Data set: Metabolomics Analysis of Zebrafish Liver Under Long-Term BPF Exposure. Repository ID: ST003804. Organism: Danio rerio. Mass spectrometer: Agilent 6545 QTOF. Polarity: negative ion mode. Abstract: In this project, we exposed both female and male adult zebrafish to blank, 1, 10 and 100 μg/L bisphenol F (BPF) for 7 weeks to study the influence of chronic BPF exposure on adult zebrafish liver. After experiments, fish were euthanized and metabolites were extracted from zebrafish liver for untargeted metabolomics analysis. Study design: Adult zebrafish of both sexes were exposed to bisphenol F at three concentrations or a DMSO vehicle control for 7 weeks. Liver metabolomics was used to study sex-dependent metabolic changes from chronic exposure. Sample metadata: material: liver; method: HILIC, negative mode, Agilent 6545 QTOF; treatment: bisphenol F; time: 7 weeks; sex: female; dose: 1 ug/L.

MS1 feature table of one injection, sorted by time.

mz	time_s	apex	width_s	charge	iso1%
537.7	260	3.3e2	5	-	-
154.9	268	3.3e2	12	-	-
256.1	269	4.0e2	21	-	-
182.1	272	3.7e2	10	-	-
141.0	272	3.0e2	20	-	-
123.9	273	3.3e2	8	-	-
174.0	274	3.2e2	7	-	-
196.1	274	3.2e2	5	-	-
159.1	276	3.1e2	4	-	-
209.0	277	3.4e2	6	-	-
89.0	277	2.4e2	4	-	-
140.1	278	3.7e2	5	-	-
102.1	278	3.6e2	7	-	-
99.0	279	4.0e2	16	-	-
87.0	279	3.9e2	12	-	-
173.0	279	3.3e2	4	-	-
337.0	286	2.8e2	5	-	-
157.1	287	4.0e2	61	-	-
143.1	287	3.9e2	41	-	-
310.9	290	3.2e2	6	-	-
311.2	291	4.0e2	6	-	-
209.0	292	3.9e2	15	-	-
258.9	292	2.7e2	8	-	-
87.0	294	3.0e2	9	-	-
189.0	294	2.6e2	14	-	-
256.1	297	2.9e2	11	-	-
229.1	298	3.1e2	11	-	-
228.0	298	2.9e2	10	-	-
165.0	299	4.0e2	13	-	-
330.9	299	3.3e2	6	-	-
255.8	299	3.2e2	5	-	-
248.1	299	3.2e2	5	-	-
312.9	300	3.8e2	7	-	-
81.0	300	3.4e2	34	-	-
157.1	300	3.2e2	18	-	-
111.0	301	3.2e2	13	-	-
226.0	302	4.1e2	10	-	-
89.0	302	4.1e2	11	-	-
292.1	305	3.2e2	5	-	-
71.0	307	3.7e2	22	-	-
311.1	311	3.3e2	7	-	-
229.1	312	4.0e2	25	-	-
143.1	314	3.8e2	15	-	-
189.0	316	3.2e2	17	-	-
310.9	317	4.1e2	20	-	-
157.1	317	4.0e2	54	-	-
169.1	317	3.8e2	23	-	-
116.0	319	3.0e2	5	-	-
291.2	320	3.7e2	5	-	-
258.9	321	2.6e2	9	-	-
560.9	322	3.8e2	58	-	-
190.0	323	3.4e2	14	-	-
85.0	323	2.6e2	12	-	-
272.9	324	4.0e2	32	-	-
361.0	326	3.0e2	5	-	-
311.2	327	3.0e2	19	-	-
301.0	328	3.8e2	4	-	-
130.0	328	3.5e2	10	-	-
101.0	330	4.0e2	57	-	-
145.0	331	3.8e2	24	-	-
113.0	331	3.2e2	5	-	-
105.9	331	3.0e2	23	-	-
341.0	332	3.4e2	5	-	-
81.0	332	3.0e2	7	-	-
154.0	333	3.4e2	8	-	-
189.0	333	2.6e2	6	-	-
377.0	334	3.8e2	7	-	-
278.1	334	2.7e2	7	-	-
85.0	338	3.1e2	9	-	-
97.0	340	3.8e2	8	-	-
414.1	340	3.5e2	6	-	-
486.1	342	2.9e2	7	-	-
455.1	347	3.9e2	5	-	-
154.9	349	2.7e2	7	-	-
105.9	350	3.3e2	62	-	-
354.1	351	4.1e2	8	-	-
201.0	351	3.4e2	23	-	-
360.0	351	3.1e2	11	-	-
237.1	351	2.8e2	17	-	-
190.0	351	2.7e2	7	-	-
473.2	352	2.6e2	8	-	-
463.1	353	4.0e2	6	-	-
111.0	354	3.1e2	14	-	-
546.2	355	3.7e2	4	-	-
169.1	355	3.5e2	8	-	-
173.0	355	3.1e2	29	-	-
107.0	356	3.9e2	8	-	-
103.0	356	3.7e2	6	-	-
189.0	356	3.3e2	5	-	-
229.0	356	2.9e2	11	-	-
172.0	359	3.8e2	4	-	-
293.2	360	3.5e2	19	-	-
81.0	360	3.2e2	8	-	-
560.9	377	3.1e2	25	-	-
87.0	384	3.2e2	5	-	-
292.1	385	3.8e2	4	-	-
237.1	385	3.6e2	7	-	-
365.1	387	3.6e2	7	-	-
101.0	387	2.9e2	26	-	-
103.0	390	3.4e2	9	-	-
159.0	390	3.1e2	9	-	-
167.0	391	3.6e2	6	-	-
299.1	393	4.1e2	4	-	-
306.1	393	3.4e2	10	-	-
267.1	394	3.6e2	5	-	-
487.2	394	3.5e2	5	-	-
85.0	394	2.8e2	8	-	-
337.1	395	4.1e2	6	-	-
157.1	396	3.8e2	11	-	-
101.0	397	4.0e2	31	-	-
293.2	397	3.8e2	19	-	-
232.9	398	3.8e2	5	-	-
328.0	398	3.3e2	4	-	-
143.1	398	3.1e2	33	-	-
173.0	400	3.3e2	4	-	-
121.0	400	2.8e2	11	-	-
103.0	401	3.1e2	7	-	-
152.5	408	4.1e2	5	-	-
766.1	410	3.3e2	5	-	-
809.2	414	3.7e2	5	-	-
321.1	415	3.9e2	6	-	-
121.0	415	2.7e2	6	-	-
157.1	417	2.8e2	38	-	-
101.0	418	3.1e2	9	-	-
116.9	419	4.0e2	5	-	-
114.0	425	3.9e2	10	-	-
427.1	425	3.2e2	5	-	-
280.0	427	3.4e2	4	-	-
85.0	431	2.7e2	13	-	-
209.0	432	2.9e2	5	-	-
129.0	434	3.2e2	9	-	-
143.1	434	2.6e2	4	-	-
191.0	436	3.0e2	19	-	-
177.0	436	3.0e2	7	-	-
96.0	437	3.9e2	32	-	-
240.0	439	3.7e2	5	-	-
193.0	440	3.0e2	10	-	-
115.1	444	3.5e2	12	-	-
101.1	445	2.7e2	6	-	-
163.0	449	2.9e2	8	-	-
85.0	450	2.8e2	24	-	-
143.1	451	3.1e2	16	-	-
254.9	454	4.1e2	16	-	-
222.0	455	4.0e2	9	-	-
387.0	468	3.9e2	5	-	-
237.0	468	3.0e2	8	-	-
143.1	472	3.4e2	12	-	-
157.1	477	3.3e2	11	-	-
85.0	478	2.9e2	14	-	-
143.1	478	2.8e2	9	-	-
528.0	481	3.3e2	4	-	-
554.1	483	4.1e2	5	-	-
96.0	485	4.1e2	51	-	-
519.1	486	3.8e2	4	-	-
143.1	494	3.5e2	19	-	-
77.0	504	3.9e2	29	-	-
81.0	509	3.5e2	13	-	-
483.0	509	2.6e2	6	-	-
442.0	510	2.9e2	5	-	-
292.8	514	2.9e2	4	-	-
320.8	517	3.1e2	6	-	-
143.1	519	3.1e2	30	-	-
85.0	523	3.6e2	8	-	-
97.0	543	4.1e2	8	-	-
81.0	543	2.9e2	28	-	-
115.1	548	4.0e2	58	-	-
302.1	557	3.8e2	4	-	-
157.1	557	3.3e2	5	-	-
166.1	559	2.9e2	15	-	-
97.0	565	3.5e2	17	-	-
121.0	565	2.4e2	8	-	-
157.1	569	2.4e2	10	-	-
97.0	573	3.6e2	6	-	-
87.0	574	2.8e2	16	-	-
81.0	576	3.1e2	22	-	-
97.0	581	4.1e2	12	-	-
238.9	597	3.2e2	8	-	-
107.9	600	2.7e2	10	-	-
85.0	604	3.5e2	15	-	-
191.0	620	4.0e2	77	-	-
115.1	621	3.3e2	31	-	-
97.0	635	3.8e2	21	-	-
560.9	637	2.8e2	13	-	-
115.1	647	3.3e2	41	-	-
97.0	655	3.9e2	20	-	-
157.1	660	2.6e2	8	-	-
560.9	665	2.6e2	21	-	-
115.1	679	2.9e2	13	-	-
97.0	681	3.9e2	13	-	-
116.9	685	2.6e2	13	-	-
107.9	685	2.6e2	12	-	-
143.1	695	2.8e2	7	-	-
97.0	696	3.8e2	15	-	-
115.1	697	3.1e2	12	-	-
560.9	706	2.8e2	5	-	-
194.9	707	3.1e2	25	-	-
339.9	720	2.9e2	29	-	-
560.9	725	2.9e2	10	-	-
115.1	733	3.3e2	15	-	-
143.1	736	2.7e2	5	-	-
339.9	756	2.5e2	9	-	-
97.0	760	3.3e2	41	-	-
85.0	763	2.4e2	8	-	-
115.1	770	3.0e2	26	-	-
339.9	792	2.3e2	6	-	-
115.1	801	3.5e2	11	-	-
81.0	804	3.0e2	8	-	-
97.0	816	3.3e2	9	-	-
293.2	828	2.6e2	14	-	-
133.0	830	3.3e2	43	-	-
337.9	894	2.9e2	20	-	-
97.0	960	3.7e2	9	-	-
107.9	960	2.7e2	10	-	-
491.0	969	3.0e2	7	-	-
85.0	970	3.1e2	15	-	-
281.0	975	3.5e2	19	-	-
325.0	978	3.0e2	46	-	-
246.0	988	3.3e2	29	-	-
491.0	988	3.1e2	19	-	-
196.0	989	3.6e2	34	-	-
281.0	992	3.6e2	8	-	-
183.0	993	3.8e2	31	-	-
281.0	1006	4.1e2	124	-	-
196.0	1006	2.7e2	5	-	-
246.0	1025	3.1e2	22	-	-
103.0	1028	3.7e2	55	-	-
196.0	1032	3.5e2	28	-	-
265.0	1038	3.0e2	19	-	-
325.0	1039	3.1e2	27	-	-
85.0	1041	3.0e2	50	-	-
85.0	1060	2.8e2	24	-	-
491.0	1064	3.0e2	75	-	-
103.0	1065	4.0e2	30	-	-
196.0	1065	3.5e2	21	-	-
325.0	1074	3.2e2	14	-	-
196.0	1085	3.4e2	13	-	-
491.0	1092	3.0e2	23	-	-
325.0	1096	2.7e2	6	-	-
85.0	1098	2.9e2	16	-	-
246.0	1101	3.0e2	5	-	-
103.0	1109	3.4e2	45	-	-
85.0	1112	3.1e2	21	-	-
183.0	1112	2.8e2	12	-	-
103.0	1128	3.2e2	9	-	-
196.0	1136	2.9e2	13	-	-
246.0	1140	3.0e2	10	-	-
491.0	1145	3.3e2	36	-	-
85.0	1148	3.3e2	46	-	-
103.0	1151	3.7e2	17	-	-
957.0	1151	2.8e2	9	-	-
491.0	1157	3.2e2	11	-	-
95.0	1158	2.8e2	8	-	-
281.0	1161	2.7e2	6	-	-
325.0	1165	2.6e2	35	-	-
196.0	1168	3.3e2	19	-	-
183.0	1184	3.1e2	8	-	-
103.0	1185	3.1e2	20	-	-
265.0	1187	2.9e2	14	-	-
325.0	1187	2.9e2	28	-	-
196.0	1192	3.4e2	18	-	-
85.0	1193	2.9e2	10	-	-
281.0	1193	2.9e2	18	-	-
491.0	1208	3.0e2	36	-	-
85.0	1208	2.9e2	16	-	-
325.0	1222	3.2e2	7	-	-
957.0	1226	2.2e2	7	-	-
325.0	1229	2.8e2	5	-	-
196.0	1232	3.4e2	29	-	-
495.0	1233	2.3e2	7	-	-
491.0	1234	3.5e2	24	-	-
246.0	1239	3.2e2	8	-	-
85.0	1242	3.3e2	5	-	-
325.0	1245	2.8e2	12	-	-
246.0	1252	2.5e2	7	-	-
967.0	1259	3.4e2	58	-	-
196.0	1266	3.4e2	28	-	-
85.0	1267	3.2e2	29	-	-
95.0	1267	3.0e2	7	-	-
491.0	1272	2.6e2	23	-	-
495.0	1274	2.4e2	6	-	-
103.0	1275	3.4e2	44	-	-
281.0	1276	3.1e2	37	-	-
325.0	1280	3.0e2	10	-	-
491.0	1293	2.8e2	10	-	-
196.0	1297	3.2e2	16	-	-
95.0	1302	3.3e2	27	-	-
491.0	1305	2.6e2	7	-	-
103.0	1311	3.0e2	8	-	-
957.0	1314	2.7e2	9	-	-
246.0	1316	2.9e2	13	-	-
85.0	1319	3.3e2	27	-	-
495.0	1330	2.6e2	8	-	-
325.0	1332	2.8e2	14	-	-
265.0	1333	3.0e2	10	-	-
491.0	1338	3.4e2	18	-	-
103.0	1342	3.2e2	13	-	-
325.0	1353	2.3e2	8	-	-
957.0	1359	2.4e2	7	-	-
281.0	1362	2.6e2	6	-	-
491.0	1366	2.5e2	14	-	-
95.0	1372	3.2e2	10	-	-
491.0	1379	2.8e2	18	-	-
129.0	1380	3.1e2	17	-	-
281.0	1397	3.5e2	61	-	-
95.0	1397	3.5e2	7	-	-
85.0	1397	3.1e2	24	-	-
325.0	1400	3.4e2	12	-	-
957.0	1400	2.5e2	7	-	-
246.0	1402	2.9e2	17	-	-
196.0	1406	3.1e2	12	-	-
95.0	1411	3.2e2	7	-	-
265.0	1421	2.6e2	7	-	-
957.0	1429	2.5e2	19	-	-
